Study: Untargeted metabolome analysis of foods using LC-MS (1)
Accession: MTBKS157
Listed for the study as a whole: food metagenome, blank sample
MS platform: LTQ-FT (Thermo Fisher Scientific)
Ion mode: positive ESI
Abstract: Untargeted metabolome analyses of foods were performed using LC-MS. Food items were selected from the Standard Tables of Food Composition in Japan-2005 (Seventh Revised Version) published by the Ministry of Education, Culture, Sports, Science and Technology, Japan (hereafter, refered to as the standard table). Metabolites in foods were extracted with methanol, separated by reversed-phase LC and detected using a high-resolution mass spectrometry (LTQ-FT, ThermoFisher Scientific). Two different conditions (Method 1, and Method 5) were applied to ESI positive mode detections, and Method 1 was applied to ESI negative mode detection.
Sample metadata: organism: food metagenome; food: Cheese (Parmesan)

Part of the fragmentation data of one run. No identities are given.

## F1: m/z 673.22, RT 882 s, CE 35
| m/z | rel. int. |
|---|---|
| 222.59 | 120 |
| 375.51 | 222 |
| 381.27 | 173 |
| 404.03 | 175 |
| 438.34 | 105 |
| 455.25 | 135 |
| 463.10 | 162 |
| 471.38 | 177 |
| 476.20 | 212 |
| 482.36 | 520 |
| 489.41 | 145 |
| 492.95 | 112 |
| 504.04 | 179 |
| 508.41 | 116 |
| 509.32 | 126 |
| 518.03 | 619 |
| 521.77 | 455 |
| 526.30 | 210 |
| 540.45 | 153 |
| 541.46 | 406 |
| 542.17 | 362 |
| 544.03 | 197 |
| 555.11 | 455 |
| 557.07 | 999 |
| 562.91 | 106 |
| 566.77 | 188 |
| 567.50 | 226 |
| 583.05 | 323 |
| 601.27 | 127 |
| 614.24 | 298 |
| 615.10 | 316 |
| 627.28 | 129 |
| 635.33 | 430 |
| 637.03 | 727 |
| 654.85 | 276 |
| 659.17 | 372 |

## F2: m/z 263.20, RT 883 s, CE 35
| m/z | rel. int. |
|---|---|
| 87.90 | 84 |
| 132.04 | 168 |
| 133.96 | 118 |
| 134.97 | 60 |
| 140.85 | 41 |
| 156.92 | 32 |
| 165.85 | 74 |
| 173.03 | 145 |
| 191.16 | 304 |
| 199.04 | 171 |
| 200.84 | 142 |
| 203.06 | 44 |
| 207.35 | 112 |
| 217.03 | 139 |
| 218.96 | 53 |
| 222.05 | 723 |
| 227.14 | 96 |
| 228.03 | 83 |
| 231.03 | 89 |
| 245.11 | 999 |
| 246.20 | 199 |

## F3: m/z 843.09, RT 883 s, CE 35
| m/z | rel. int. |
|---|---|
| 494.91 | 94 |
| 560.50 | 315 |
| 594.44 | 104 |
| 598.29 | 144 |
| 616.98 | 72 |
| 649.21 | 121 |
| 652.55 | 182 |
| 655.44 | 91 |
| 665.94 | 148 |
| 690.11 | 79 |
| 691.19 | 255 |
| 691.84 | 153 |
| 693.06 | 538 |
| 693.96 | 244 |
| 710.20 | 124 |
| 711.36 | 999 |
| 712.13 | 605 |
| 714.30 | 446 |
| 720.73 | 246 |
| 724.08 | 73 |
| 725.20 | 360 |
| 727.30 | 125 |
| 745.19 | 77 |
| 753.14 | 577 |
| 756.06 | 120 |
| 763.17 | 262 |
| 784.57 | 321 |
| 785.29 | 318 |
| 794.99 | 185 |
| 795.79 | 136 |
| 797.13 | 135 |
| 798.58 | 227 |
| 807.10 | 565 |
| 820.22 | 115 |
| 823.16 | 369 |
| 843.05 | 121 |

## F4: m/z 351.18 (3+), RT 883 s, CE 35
| m/z | rel. int. |
|---|---|
| 129.88 | 44 |
| 132.08 | 61 |
| 146.99 | 31 |
| 148.14 | 35 |
| 200.09 | 31 |
| 202.06 | 34 |
| 216.89 | 100 |
| 220.08 | 999 |
| 222.04 | 35 |
| 236.03 | 81 |
| 293.98 | 62 |
| 305.13 | 66 |
| 306.74 | 48 |
| 315.04 | 86 |
| 333.16 | 36 |

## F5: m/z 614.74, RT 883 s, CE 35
| m/z | rel. int. |
|---|---|
| 373.53 | 166 |
| 376.98 | 238 |
| 379.27 | 141 |
| 401.21 | 345 |
| 406.36 | 299 |
| 420.95 | 206 |
| 422.41 | 150 |
| 423.40 | 159 |
| 427.06 | 999 |
| 461.36 | 309 |
| 463.11 | 461 |
| 465.27 | 571 |
| 466.22 | 161 |
| 468.23 | 250 |
| 469.31 | 233 |
| 480.12 | 189 |
| 482.02 | 155 |
| 483.02 | 615 |
| 495.51 | 214 |
| 496.80 | 684 |
| 497.93 | 202 |
| 499.20 | 982 |
| 524.27 | 243 |
| 546.33 | 339 |
| 550.39 | 267 |
| 554.29 | 295 |
| 555.34 | 198 |
| 556.53 | 362 |
| 557.31 | 175 |
| 563.20 | 153 |
| 568.38 | 499 |
| 569.27 | 186 |
| 576.15 | 146 |
| 577.51 | 294 |
| 578.14 | 241 |
| 579.14 | 438 |

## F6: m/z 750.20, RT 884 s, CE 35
| m/z | rel. int. |
|---|---|
| 356.11 | 135 |
| 408.79 | 328 |
| 420.45 | 110 |
| 421.46 | 155 |
| 433.19 | 395 |
| 449.10 | 86 |
| 463.18 | 181 |
| 469.41 | 302 |
| 481.56 | 240 |
| 521.01 | 280 |
| 523.18 | 242 |
| 536.08 | 165 |
| 537.27 | 296 |
| 541.21 | 258 |
| 554.43 | 199 |
| 559.07 | 195 |
| 563.35 | 260 |
| 571.35 | 68 |
| 575.19 | 290 |
| 578.73 | 300 |
| 592.23 | 92 |
| 596.03 | 107 |
| 618.78 | 999 |
| 632.18 | 696 |
| 634.15 | 604 |
| 665.85 | 526 |
| 676.09 | 195 |
| 684.08 | 385 |
| 686.23 | 101 |
| 692.18 | 624 |
| 702.88 | 110 |
| 703.90 | 488 |
| 705.58 | 448 |
| 713.87 | 798 |
| 731.93 | 323 |
| 732.64 | 228 |

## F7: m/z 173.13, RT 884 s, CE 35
| m/z | rel. int. |
|---|---|
| 88.05 | 206 |
| 99.98 | 316 |
| 112.10 | 376 |
| 115.92 | 879 |
| 126.89 | 391 |
| 129.10 | 163 |
| 130.13 | 430 |
| 132.00 | 238 |
| 142.92 | 165 |
| 144.84 | 999 |
| 156.14 | 599 |

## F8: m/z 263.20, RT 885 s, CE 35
| m/z | rel. int. |
|---|---|
| 129.16 | 80 |
| 132.06 | 311 |
| 133.85 | 83 |
| 135.01 | 231 |
| 146.93 | 52 |
| 150.94 | 55 |
| 166.02 | 81 |
| 172.84 | 380 |
| 174.12 | 92 |
| 179.98 | 31 |
| 185.00 | 104 |
| 185.70 | 37 |
| 187.19 | 104 |
| 188.23 | 43 |
| 189.06 | 54 |
| 190.96 | 248 |
| 198.99 | 273 |
| 201.03 | 39 |
| 202.18 | 120 |
| 206.66 | 56 |
| 215.21 | 47 |
| 217.18 | 54 |
| 218.39 | 175 |
| 219.11 | 217 |
| 220.18 | 213 |
| 222.07 | 999 |
| 227.18 | 181 |
| 228.00 | 94 |
| 230.89 | 90 |
| 233.39 | 257 |
| 235.00 | 42 |
| 240.67 | 38 |
| 245.04 | 962 |
| 246.08 | 503 |
| 254.81 | 163 |

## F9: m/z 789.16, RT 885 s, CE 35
| m/z | rel. int. |
|---|---|
| 294.23 | 124 |
| 415.98 | 158 |
| 462.22 | 224 |
| 464.49 | 144 |
| 495.21 | 177 |
| 523.33 | 171 |
| 555.58 | 130 |
| 575.01 | 343 |
| 576.39 | 379 |
| 579.93 | 168 |
| 615.92 | 350 |
| 617.17 | 218 |
| 620.49 | 135 |
| 625.96 | 102 |
| 633.34 | 124 |
| 637.56 | 106 |
| 640.14 | 372 |
| 642.30 | 251 |
| 649.33 | 172 |
| 656.95 | 311 |
| 658.11 | 715 |
| 669.21 | 170 |
| 671.00 | 470 |
| 672.10 | 381 |
| 673.02 | 999 |
| 691.52 | 639 |
| 704.10 | 346 |
| 709.27 | 137 |
| 714.99 | 88 |
| 715.96 | 251 |
| 729.30 | 152 |
| 730.76 | 337 |
| 743.15 | 440 |
| 745.06 | 111 |
| 750.91 | 162 |
| 753.22 | 826 |

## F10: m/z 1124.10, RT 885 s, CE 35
| m/z | rel. int. |
|---|---|
| 793.34 | 403 |
| 973.06 | 159 |
| 992.75 | 999 |
| 1008.05 | 264 |
| 1051.09 | 284 |
| 1063.86 | 367 |
| 1088.18 | 331 |

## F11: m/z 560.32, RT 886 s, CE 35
| m/z | rel. int. |
|---|---|
| 243.96 | 38 |
| 246.28 | 69 |
| 340.28 | 999 |
| 341.21 | 38 |
| 351.06 | 61 |
| 358.12 | 142 |
| 369.23 | 52 |
| 388.95 | 43 |
| 407.05 | 31 |
| 409.15 | 65 |
| 411.18 | 63 |
| 428.10 | 40 |
| 429.31 | 152 |
| 430.27 | 86 |
| 440.17 | 80 |
| 442.78 | 89 |
| 443.84 | 70 |
| 445.01 | 106 |
| 448.82 | 58 |
| 460.47 | 175 |
| 471.42 | 553 |
| 480.43 | 44 |
| 489.25 | 409 |
| 492.53 | 79 |
| 500.24 | 142 |
| 501.21 | 72 |
| 514.31 | 84 |
| 516.11 | 36 |
| 520.99 | 37 |
| 522.17 | 58 |
| 524.03 | 67 |
| 539.81 | 42 |
| 541.42 | 92 |
| 542.22 | 95 |
| 543.31 | 629 |

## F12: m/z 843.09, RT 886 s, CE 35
| m/z | rel. int. |
|---|---|
| 460.78 | 412 |
| 472.23 | 138 |
| 494.43 | 233 |
| 571.31 | 163 |
| 595.10 | 391 |
| 598.23 | 211 |
| 602.58 | 219 |
| 608.01 | 139 |
| 611.16 | 176 |
| 611.97 | 598 |
| 650.83 | 505 |
| 662.21 | 182 |
| 667.27 | 351 |
| 668.17 | 232 |
| 669.92 | 169 |
| 692.17 | 115 |
| 693.62 | 892 |
| 696.60 | 362 |
| 703.40 | 303 |
| 711.23 | 161 |
| 713.33 | 385 |
| 724.83 | 361 |
| 729.19 | 372 |
| 744.25 | 126 |
| 746.85 | 127 |
| 753.21 | 253 |
| 761.90 | 213 |
| 770.16 | 302 |
| 777.02 | 497 |
| 783.07 | 130 |
| 785.19 | 999 |
| 805.06 | 217 |
| 807.13 | 574 |
| 819.03 | 114 |
| 824.25 | 160 |
| 825.35 | 661 |

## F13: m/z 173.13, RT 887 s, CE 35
| m/z | rel. int. |
|---|---|
| 94.82 | 52 |
| 100.03 | 50 |
| 105.16 | 62 |
| 111.93 | 78 |
| 112.99 | 66 |
| 115.95 | 326 |
| 125.82 | 153 |
| 126.94 | 450 |
| 131.86 | 999 |
| 143.00 | 48 |
| 145.22 | 57 |
| 154.26 | 119 |
| 155.13 | 210 |
| 155.94 | 52 |
| 159.63 | 30 |

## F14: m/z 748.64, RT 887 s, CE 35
| m/z | rel. int. |
|---|---|
| 362.54 | 123 |
| 383.39 | 141 |
| 469.15 | 124 |
| 477.11 | 270 |
| 515.77 | 196 |
| 524.15 | 123 |
| 536.31 | 245 |
| 537.35 | 126 |
| 538.10 | 113 |
| 557.26 | 120 |
| 574.20 | 195 |
| 576.37 | 168 |
| 597.13 | 273 |
| 598.10 | 237 |
| 599.42 | 518 |
| 600.05 | 140 |
| 601.99 | 408 |
| 602.96 | 507 |
| 616.98 | 999 |
| 619.11 | 259 |
| 620.22 | 145 |
| 623.05 | 114 |
| 628.23 | 176 |
| 630.22 | 454 |
| 632.02 | 383 |
| 633.10 | 548 |
| 658.45 | 272 |
| 663.02 | 123 |
| 673.86 | 145 |
| 682.64 | 598 |
| 688.28 | 167 |
| 690.06 | 417 |
| 691.12 | 255 |
| 712.35 | 430 |
| 713.02 | 122 |
| 730.66 | 252 |

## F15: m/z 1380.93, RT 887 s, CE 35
| m/z | rel. int. |
|---|---|
| 621.17 | 999 |
| 1107.58 | 362 |

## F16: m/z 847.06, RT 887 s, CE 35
| m/z | rel. int. |
|---|---|
| 271.14 | 498 |
| 520.76 | 88 |
| 543.54 | 208 |
| 584.00 | 327 |
| 590.33 | 84 |
| 602.16 | 116 |
| 613.39 | 278 |
| 617.04 | 99 |
| 618.21 | 77 |
| 624.77 | 256 |
| 632.08 | 196 |
| 638.47 | 663 |
| 647.75 | 164 |
| 658.42 | 139 |
| 665.36 | 210 |
| 669.84 | 178 |
| 672.99 | 195 |
| 676.98 | 148 |
| 688.78 | 344 |
| 695.33 | 504 |
| 696.97 | 150 |
| 698.41 | 667 |
| 699.53 | 286 |
| 701.46 | 278 |
| 716.44 | 292 |
| 718.06 | 180 |
| 726.69 | 138 |
| 728.85 | 999 |
| 730.40 | 374 |
| 735.45 | 221 |
| 763.63 | 170 |
| 782.04 | 253 |
| 788.31 | 303 |
| 789.25 | 221 |
| 810.11 | 119 |
| 811.74 | 166 |

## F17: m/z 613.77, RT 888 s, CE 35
| m/z | rel. int. |
|---|---|
| 307.57 | 216 |
| 384.99 | 210 |
| 400.42 | 244 |
| 401.19 | 226 |
| 404.19 | 529 |
| 405.24 | 227 |
| 422.21 | 246 |
| 427.20 | 483 |
| 437.11 | 199 |
| 443.32 | 362 |
| 449.39 | 207 |
| 462.18 | 407 |
| 463.31 | 269 |
| 464.42 | 402 |
| 465.29 | 150 |
| 467.02 | 131 |
| 480.67 | 251 |
| 481.73 | 647 |
| 482.43 | 663 |
| 485.20 | 290 |
| 493.01 | 177 |
| 494.09 | 141 |
| 496.29 | 999 |
| 497.12 | 533 |
| 498.30 | 579 |
| 516.60 | 152 |
| 524.31 | 379 |
| 550.45 | 160 |
| 555.13 | 434 |
| 556.17 | 181 |
| 574.88 | 139 |
| 576.28 | 151 |
| 577.15 | 142 |
| 578.06 | 176 |
| 594.91 | 140 |
| 596.45 | 173 |

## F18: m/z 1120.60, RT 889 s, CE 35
| m/z | rel. int. |
|---|---|
| 365.30 | 238 |
| 459.29 | 159 |
| 674.57 | 130 |
| 836.71 | 264 |
| 837.55 | 158 |
| 841.90 | 417 |
| 914.51 | 260 |
| 919.74 | 160 |
| 930.12 | 408 |
| 935.19 | 999 |
| 945.04 | 279 |
| 949.56 | 374 |
| 966.68 | 339 |
| 989.64 | 465 |
| 1001.85 | 615 |
| 1002.87 | 981 |
| 1003.75 | 370 |
| 1054.50 | 656 |
| 1077.26 | 280 |
| 1084.19 | 556 |
| 1101.20 | 374 |

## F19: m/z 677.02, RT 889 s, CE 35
| m/z | rel. int. |
|---|---|
| 373.31 | 243 |
| 405.37 | 300 |
| 481.94 | 276 |
| 486.56 | 214 |
| 506.04 | 318 |
| 509.34 | 507 |
| 510.29 | 727 |
| 511.28 | 339 |
| 512.11 | 353 |
| 514.09 | 256 |
| 522.03 | 345 |
| 525.54 | 635 |
| 526.20 | 999 |
| 527.21 | 342 |
| 528.29 | 547 |
| 545.35 | 534 |
| 546.11 | 659 |
| 547.20 | 517 |
| 548.07 | 444 |
| 551.06 | 291 |
| 553.06 | 245 |
| 559.08 | 511 |
| 560.10 | 215 |
| 561.14 | 891 |
| 587.33 | 311 |
| 608.89 | 676 |
| 617.10 | 396 |
| 618.42 | 963 |
| 619.15 | 572 |
| 626.35 | 219 |
| 630.99 | 227 |
| 638.87 | 719 |
| 640.45 | 343 |
| 641.33 | 393 |
| 642.50 | 410 |
| 659.23 | 499 |

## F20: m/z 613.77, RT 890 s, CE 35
| m/z | rel. int. |
|---|---|
| 272.24 | 146 |
| 371.57 | 122 |
| 384.00 | 246 |
| 385.18 | 161 |
| 422.11 | 148 |
| 423.14 | 288 |
| 427.12 | 999 |
| 432.25 | 103 |
| 439.20 | 331 |
| 442.82 | 148 |
| 454.43 | 114 |
| 458.53 | 227 |
| 460.09 | 163 |
| 461.98 | 349 |
| 463.21 | 253 |
| 464.67 | 87 |
| 471.84 | 171 |
| 481.38 | 225 |
| 482.60 | 174 |
| 493.38 | 299 |
| 496.22 | 611 |
| 497.59 | 268 |
| 498.28 | 435 |
| 523.52 | 504 |
| 530.96 | 323 |
| 533.30 | 85 |
| 535.29 | 351 |
| 554.74 | 592 |
| 555.63 | 571 |
| 556.34 | 490 |
| 568.65 | 182 |
| 569.90 | 234 |
| 575.77 | 248 |
| 576.66 | 638 |
| 577.57 | 455 |
| 594.83 | 928 |

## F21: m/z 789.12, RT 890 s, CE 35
| m/z | rel. int. |
|---|---|
| 329.12 | 95 |
| 416.21 | 67 |
| 560.18 | 92 |
| 596.74 | 311 |
| 618.29 | 191 |
| 638.31 | 287 |
| 640.00 | 92 |
| 650.23 | 86 |
| 660.62 | 211 |
| 669.17 | 232 |
| 673.47 | 577 |
| 675.63 | 141 |
| 686.66 | 224 |
| 691.63 | 83 |
| 698.94 | 727 |
| 729.88 | 999 |
| 730.60 | 97 |
| 736.73 | 122 |
| 751.89 | 573 |
| 758.94 | 83 |
| 770.92 | 158 |

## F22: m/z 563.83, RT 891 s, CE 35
| m/z | rel. int. |
|---|---|
| 217.13 | 125 |
| 300.65 | 171 |
| 341.27 | 154 |
| 345.42 | 208 |
| 393.25 | 135 |
| 398.40 | 107 |
| 412.25 | 232 |
| 413.57 | 478 |
| 416.51 | 409 |
| 417.34 | 579 |
| 431.78 | 575 |
| 434.99 | 156 |
| 437.23 | 173 |
| 444.92 | 367 |
| 446.64 | 271 |
| 447.39 | 999 |
| 448.20 | 564 |
| 450.42 | 233 |
| 473.16 | 138 |
| 475.33 | 254 |
| 489.31 | 115 |
| 493.24 | 141 |
| 503.05 | 214 |
| 504.34 | 310 |
| 505.25 | 110 |
| 506.39 | 95 |
| 517.21 | 279 |
| 519.09 | 270 |
| 520.47 | 169 |
| 527.08 | 352 |
| 527.92 | 341 |
| 544.25 | 130 |
| 544.91 | 91 |
| 545.52 | 411 |
| 546.28 | 441 |
| 547.44 | 144 |

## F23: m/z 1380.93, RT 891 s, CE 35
| m/z | rel. int. |
|---|---|
| 1190.05 | 999 |

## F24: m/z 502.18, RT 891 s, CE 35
| m/z | rel. int. |
|---|---|
| 242.33 | 95 |
| 271.29 | 417 |
| 311.28 | 231 |
| 331.38 | 454 |
| 349.15 | 113 |
| 351.16 | 151 |
| 353.44 | 139 |
| 356.24 | 102 |
| 357.67 | 153 |
| 365.22 | 236 |
| 367.37 | 229 |
| 371.08 | 592 |
| 372.62 | 150 |
| 373.28 | 496 |
| 384.04 | 278 |
| 385.31 | 363 |
| 386.18 | 378 |
| 386.97 | 652 |
| 389.33 | 569 |
| 402.35 | 714 |
| 403.30 | 187 |
| 412.22 | 328 |
| 428.22 | 108 |
| 434.13 | 96 |
| 435.66 | 566 |
| 436.75 | 384 |
| 437.63 | 167 |
| 442.09 | 96 |
| 442.87 | 214 |
| 444.21 | 276 |
| 456.17 | 344 |
| 458.48 | 252 |
| 466.03 | 610 |
| 475.37 | 150 |
| 484.29 | 999 |
| 485.21 | 307 |

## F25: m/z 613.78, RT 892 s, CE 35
| m/z | rel. int. |
|---|---|
| 379.25 | 360 |
| 421.11 | 215 |
| 422.22 | 480 |
| 423.61 | 168 |
| 425.95 | 151 |
| 427.19 | 413 |
| 441.99 | 252 |
| 460.34 | 557 |
| 463.26 | 498 |
| 468.07 | 165 |
| 480.19 | 209 |
| 481.86 | 896 |
| 483.16 | 999 |
| 484.05 | 297 |
| 496.38 | 178 |
| 497.47 | 191 |
| 498.11 | 656 |
| 501.99 | 223 |
| 507.10 | 202 |
| 524.22 | 210 |
| 539.64 | 250 |
| 548.46 | 512 |
| 549.49 | 604 |
| 553.04 | 520 |
| 555.05 | 433 |
| 556.12 | 338 |
| 561.63 | 168 |
| 567.13 | 219 |
| 568.90 | 150 |
| 570.17 | 193 |
| 575.31 | 268 |
| 576.32 | 343 |
| 577.41 | 194 |
| 578.26 | 725 |
| 596.11 | 700 |
| 597.67 | 164 |

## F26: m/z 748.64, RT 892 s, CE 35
| m/z | rel. int. |
|---|---|
| 435.48 | 305 |
| 469.32 | 214 |
| 488.15 | 167 |
| 539.14 | 517 |
| 540.12 | 225 |
| 556.05 | 336 |
| 558.05 | 308 |
| 575.21 | 409 |
| 583.38 | 160 |
| 599.23 | 569 |
| 601.12 | 169 |
| 602.24 | 217 |
| 602.97 | 204 |
| 615.43 | 380 |
| 616.10 | 213 |
| 617.10 | 687 |
| 618.92 | 519 |
| 620.10 | 441 |
| 628.26 | 350 |
| 630.53 | 529 |
| 631.27 | 618 |
| 632.26 | 999 |
| 633.07 | 629 |
| 656.24 | 181 |
| 659.34 | 195 |
| 660.40 | 191 |
| 681.05 | 159 |
| 682.47 | 358 |
| 690.25 | 877 |
| 691.10 | 208 |
| 702.08 | 275 |
| 703.02 | 450 |
| 704.20 | 476 |
| 711.57 | 356 |
| 712.34 | 644 |
| 748.76 | 303 |

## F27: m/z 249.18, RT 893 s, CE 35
| m/z | rel. int. |
|---|---|
| 114.75 | 108 |
| 116.36 | 48 |
| 118.12 | 59 |
| 119.97 | 40 |
| 132.00 | 165 |
| 133.04 | 68 |
| 133.82 | 44 |
| 134.96 | 47 |
| 164.97 | 30 |
| 172.99 | 435 |
| 174.46 | 42 |
| 176.99 | 119 |
| 187.02 | 84 |
| 191.04 | 567 |
| 202.66 | 63 |
| 203.33 | 36 |
| 208.01 | 209 |
| 213.14 | 123 |
| 220.79 | 31 |
| 231.12 | 999 |
| 232.17 | 77 |

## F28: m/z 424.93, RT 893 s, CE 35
| m/z | rel. int. |
|---|---|
| 193.13 | 147 |
| 194.07 | 382 |
| 210.11 | 320 |
| 235.98 | 163 |
| 237.28 | 117 |
| 259.01 | 154 |
| 271.76 | 321 |
| 273.94 | 209 |
| 279.08 | 297 |
| 288.31 | 526 |
| 293.18 | 950 |
| 294.04 | 186 |
| 295.02 | 129 |
| 307.12 | 530 |
| 308.12 | 257 |
| 311.27 | 215 |
| 313.00 | 161 |
| 324.25 | 171 |
| 325.48 | 146 |
| 334.23 | 456 |
| 338.36 | 93 |
| 353.06 | 97 |
| 360.55 | 164 |
| 364.89 | 294 |
| 366.15 | 300 |
| 367.23 | 999 |
| 379.12 | 331 |
| 380.21 | 800 |
| 381.13 | 366 |
| 387.09 | 182 |
| 388.15 | 454 |
| 389.08 | 451 |
| 395.51 | 169 |
| 406.25 | 567 |
| 407.23 | 763 |
| 416.24 | 885 |

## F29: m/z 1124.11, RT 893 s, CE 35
| m/z | rel. int. |
|---|---|
| 945.64 | 426 |
| 992.35 | 541 |
| 1047.83 | 999 |

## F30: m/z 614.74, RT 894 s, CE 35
| m/z | rel. int. |
|---|---|
| 166.06 | 150 |
| 379.35 | 177 |
| 401.10 | 338 |
| 403.23 | 242 |
| 404.21 | 432 |
| 405.14 | 184 |
| 406.15 | 181 |
| 427.19 | 999 |
| 439.22 | 176 |
| 462.06 | 289 |
| 463.11 | 187 |
| 464.30 | 456 |
| 465.08 | 351 |
| 466.17 | 424 |
| 468.99 | 367 |
| 477.08 | 148 |
| 482.30 | 230 |
| 483.25 | 265 |
| 484.23 | 241 |
| 485.35 | 255 |
| 488.20 | 153 |
| 494.37 | 217 |
| 496.06 | 596 |
| 497.08 | 384 |
| 498.27 | 909 |
| 499.18 | 446 |
| 523.90 | 195 |
| 525.32 | 193 |
| 556.02 | 473 |
| 557.04 | 630 |
| 569.00 | 305 |
| 571.03 | 152 |
| 578.07 | 546 |
| 578.80 | 304 |
| 595.73 | 192 |
| 597.07 | 220 |

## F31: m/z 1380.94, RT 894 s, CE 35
| m/z | rel. int. |
|---|---|
| 483.97 | 999 |
| 1167.75 | 801 |

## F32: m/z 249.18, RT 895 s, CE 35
| m/z | rel. int. |
|---|---|
| 114.90 | 88 |
| 117.89 | 70 |
| 132.02 | 213 |
| 132.92 | 140 |
| 134.06 | 54 |
| 142.01 | 41 |
| 147.99 | 39 |
| 159.86 | 49 |
| 172.93 | 507 |
| 174.80 | 54 |
| 177.09 | 32 |
| 191.11 | 437 |
| 203.13 | 69 |
| 207.96 | 133 |
| 213.09 | 87 |
| 231.06 | 999 |
| 232.18 | 191 |

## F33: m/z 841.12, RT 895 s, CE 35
| m/z | rel. int. |
|---|---|
| 356.00 | 233 |
| 357.45 | 163 |
| 472.95 | 116 |
| 495.50 | 628 |
| 539.10 | 120 |
| 560.16 | 249 |
| 594.56 | 194 |
| 614.19 | 132 |
| 646.93 | 114 |
| 649.55 | 272 |
| 661.95 | 122 |
| 667.94 | 350 |
| 673.95 | 167 |
| 677.19 | 181 |
| 682.00 | 290 |
| 686.97 | 122 |
| 687.86 | 419 |
| 690.20 | 301 |
| 691.19 | 244 |
| 692.05 | 289 |
| 695.30 | 999 |
| 709.83 | 269 |
| 710.48 | 332 |
| 711.31 | 366 |
| 712.18 | 348 |
| 723.05 | 513 |
| 724.96 | 810 |
| 750.61 | 156 |
| 760.43 | 129 |
| 765.30 | 151 |
| 775.54 | 461 |
| 783.35 | 298 |
| 795.16 | 323 |
| 804.65 | 296 |
| 822.88 | 119 |
| 840.74 | 366 |

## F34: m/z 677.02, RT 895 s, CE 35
| m/z | rel. int. |
|---|---|
| 363.63 | 183 |
| 449.11 | 202 |
| 463.28 | 276 |
| 464.69 | 157 |
| 485.63 | 156 |
| 490.25 | 174 |
| 492.37 | 150 |
| 499.40 | 268 |
| 512.14 | 192 |
| 526.58 | 245 |
| 527.36 | 315 |
| 528.20 | 483 |
| 530.03 | 192 |
| 536.79 | 307 |
| 546.09 | 999 |
| 547.25 | 177 |
| 558.00 | 173 |
| 559.04 | 513 |
| 560.22 | 148 |
| 561.25 | 231 |
| 562.41 | 140 |
| 575.03 | 216 |
| 586.23 | 225 |
| 609.05 | 358 |
| 613.42 | 147 |
| 614.47 | 198 |
| 617.72 | 216 |
| 619.01 | 124 |
| 630.89 | 229 |
| 633.69 | 115 |
| 639.10 | 131 |
| 639.99 | 235 |
| 640.88 | 641 |
| 641.62 | 129 |
| 658.42 | 174 |
| 659.41 | 408 |

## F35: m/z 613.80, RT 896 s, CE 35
| m/z | rel. int. |
|---|---|
| 229.34 | 226 |
| 308.34 | 248 |
| 319.07 | 200 |
| 367.32 | 109 |
| 368.95 | 122 |
| 400.35 | 97 |
| 401.48 | 233 |
| 422.61 | 144 |
| 427.32 | 538 |
| 440.15 | 105 |
| 449.28 | 100 |
| 461.70 | 785 |
| 463.39 | 681 |
| 467.38 | 686 |
| 468.28 | 122 |
| 479.23 | 201 |
| 481.37 | 256 |
| 482.20 | 344 |
| 483.00 | 258 |
| 484.25 | 244 |
| 495.11 | 601 |
| 496.10 | 999 |
| 497.14 | 492 |
| 498.08 | 772 |
| 517.94 | 290 |
| 522.87 | 159 |
| 540.36 | 497 |
| 553.13 | 256 |
| 555.94 | 727 |
| 556.65 | 248 |
| 567.21 | 709 |
| 568.15 | 277 |
| 570.30 | 211 |
| 575.10 | 442 |
| 577.18 | 195 |
| 578.16 | 408 |

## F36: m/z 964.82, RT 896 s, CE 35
| m/z | rel. int. |
|---|---|
| 465.40 | 218 |
| 496.98 | 148 |
| 580.60 | 301 |
| 677.56 | 180 |
| 695.28 | 369 |
| 697.58 | 324 |
| 717.35 | 122 |
| 719.92 | 615 |
| 721.74 | 70 |
| 738.27 | 221 |
| 751.03 | 61 |
| 755.20 | 574 |
| 777.12 | 117 |
| 789.79 | 221 |
| 799.57 | 149 |
| 803.38 | 96 |
| 814.98 | 785 |
| 815.89 | 166 |
| 818.47 | 143 |
| 832.25 | 313 |
| 833.31 | 539 |
| 835.33 | 208 |
| 836.00 | 500 |
| 837.00 | 207 |
| 844.99 | 392 |
| 858.88 | 256 |
| 873.92 | 110 |
| 882.63 | 128 |
| 888.96 | 108 |
| 893.74 | 290 |
| 905.97 | 113 |
| 907.07 | 999 |
| 918.42 | 115 |
| 919.69 | 465 |
| 928.93 | 699 |
| 946.28 | 536 |

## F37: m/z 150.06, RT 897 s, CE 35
| m/z | rel. int. |
|---|---|
| 103.93 | 316 |
| 132.95 | 999 |

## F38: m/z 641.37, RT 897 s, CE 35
| m/z | rel. int. |
|---|---|
| 223.98 | 36 |
| 235.27 | 57 |
| 251.14 | 47 |
| 335.14 | 45 |
| 339.35 | 38 |
| 351.41 | 40 |
| 361.44 | 375 |
| 362.44 | 113 |
| 364.32 | 205 |
| 379.32 | 999 |
| 382.27 | 318 |
| 400.16 | 240 |
| 444.25 | 33 |
| 450.33 | 34 |
| 476.48 | 103 |
| 492.05 | 37 |
| 495.10 | 32 |
| 503.29 | 85 |
| 510.46 | 44 |
| 511.33 | 35 |
| 513.42 | 56 |
| 522.17 | 37 |
| 523.05 | 143 |
| 525.23 | 101 |
| 526.13 | 51 |
| 581.17 | 52 |
| 583.25 | 267 |
| 605.54 | 58 |
| 606.59 | 42 |
| 612.57 | 36 |
| 623.20 | 154 |

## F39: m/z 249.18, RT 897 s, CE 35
| m/z | rel. int. |
|---|---|
| 100.86 | 41 |
| 114.99 | 57 |
| 117.03 | 53 |
| 118.04 | 113 |
| 120.06 | 46 |
| 132.07 | 71 |
| 133.98 | 44 |
| 159.82 | 82 |
| 173.01 | 477 |
| 174.91 | 36 |
| 177.02 | 173 |
| 186.54 | 62 |
| 187.20 | 30 |
| 191.10 | 628 |
| 203.25 | 47 |
| 205.01 | 35 |
| 207.13 | 38 |
| 207.96 | 72 |
| 213.09 | 100 |
| 217.06 | 45 |
| 231.09 | 999 |
| 232.07 | 99 |

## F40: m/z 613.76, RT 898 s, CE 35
| m/z | rel. int. |
|---|---|
| 343.29 | 276 |
| 388.39 | 308 |
| 401.88 | 228 |
| 405.01 | 239 |
| 423.43 | 321 |
| 427.20 | 204 |
| 439.19 | 436 |
| 440.04 | 214 |
| 460.39 | 315 |
| 461.62 | 196 |
| 463.14 | 279 |
| 464.14 | 443 |
| 464.94 | 198 |
| 466.97 | 192 |
| 478.92 | 201 |
| 481.76 | 372 |
| 482.64 | 732 |
| 483.32 | 208 |
| 484.63 | 256 |
| 486.16 | 184 |
| 495.15 | 325 |
| 496.78 | 538 |
| 497.70 | 812 |
| 498.42 | 627 |
| 521.95 | 203 |
| 528.34 | 307 |
| 538.76 | 339 |
| 549.22 | 179 |
| 553.15 | 242 |
| 555.24 | 999 |
| 556.14 | 220 |
| 567.71 | 227 |
| 576.18 | 448 |
| 577.04 | 607 |
| 578.11 | 833 |
| 583.34 | 190 |
